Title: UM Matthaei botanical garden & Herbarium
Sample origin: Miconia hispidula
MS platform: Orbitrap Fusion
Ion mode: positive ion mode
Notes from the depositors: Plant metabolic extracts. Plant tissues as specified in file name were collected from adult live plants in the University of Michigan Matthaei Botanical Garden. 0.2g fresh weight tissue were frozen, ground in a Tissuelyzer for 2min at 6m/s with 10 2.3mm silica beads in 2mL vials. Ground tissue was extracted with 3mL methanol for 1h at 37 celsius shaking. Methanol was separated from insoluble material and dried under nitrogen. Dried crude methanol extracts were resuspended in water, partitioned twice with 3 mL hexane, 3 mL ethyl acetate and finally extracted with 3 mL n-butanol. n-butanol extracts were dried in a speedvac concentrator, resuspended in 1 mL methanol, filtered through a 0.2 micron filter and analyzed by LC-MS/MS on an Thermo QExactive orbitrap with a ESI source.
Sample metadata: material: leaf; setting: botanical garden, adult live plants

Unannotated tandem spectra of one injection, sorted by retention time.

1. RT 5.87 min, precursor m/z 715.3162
peak 74.0704 I=5, peak 114.0568 I=6,
peak 137.9926 I=6, peak 163.0724 I=15,
peak 177.0546 I=7, peak 177.0882 I=84,
peak 207.0991 I=100, peak 239.1250 I=8,
peak 248.2193 I=7, peak 258.2038 I=7,
peak 262.2532 I=8, peak 263.2571 I=11,
peak 269.1363 I=11, peak 283.1502 I=38,
peak 337.1269 I=11, peak 381.1510 I=19,
peak 413.1588 I=13, peak 425.1767 I=12,
peak 446.3298 I=7, peak 467.7383 I=7

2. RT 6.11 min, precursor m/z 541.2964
peak 165.0885 I=11, peak 177.0881 I=34,
peak 195.0987 I=35, peak 207.0988 I=100,
peak 283.1514 I=75, peak 301.1613 I=12

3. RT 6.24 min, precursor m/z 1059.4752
peak 162.0760 I=49, peak 261.0368 I=63,
peak 282.2787 I=6, peak 300.2895 I=100,
peak 437.0670 I=6, peak 560.3204 I=18,
peak 598.1375 I=35, peak 736.3511 I=59,
peak 760.1895 I=8, peak 897.4200 I=16

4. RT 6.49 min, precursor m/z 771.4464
peak 184.0733 I=13, peak 263.1219 I=26,
peak 293.1331 I=82, peak 335.1801 I=100,
peak 367.2061 I=58, peak 397.2169 I=99,
peak 746.0371 I=4

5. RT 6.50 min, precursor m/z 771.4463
peak 184.0732 I=13, peak 263.1227 I=20,
peak 293.1331 I=56, peak 293.1636 I=5,
peak 335.1802 I=79, peak 367.2069 I=45,
peak 397.2167 I=100, peak 397.2675 I=7,
peak 745.9996 I=4

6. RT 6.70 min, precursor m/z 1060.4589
peak 261.0367 I=12, peak 282.2809 I=7,
peak 300.2896 I=100, peak 560.3171 I=19,
peak 736.3514 I=32, peak 898.4017 I=18

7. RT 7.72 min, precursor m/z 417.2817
peak 151.0756 I=4, peak 163.0726 I=55,
peak 165.0883 I=23, peak 177.0882 I=12,
peak 195.0988 I=100, peak 209.1145 I=15,
peak 225.1093 I=26, peak 239.1248 I=4,
peak 241.1407 I=5, peak 267.1561 I=4,
peak 271.1511 I=8, peak 281.1720 I=7,
peak 313.1979 I=7, peak 323.2186 I=4
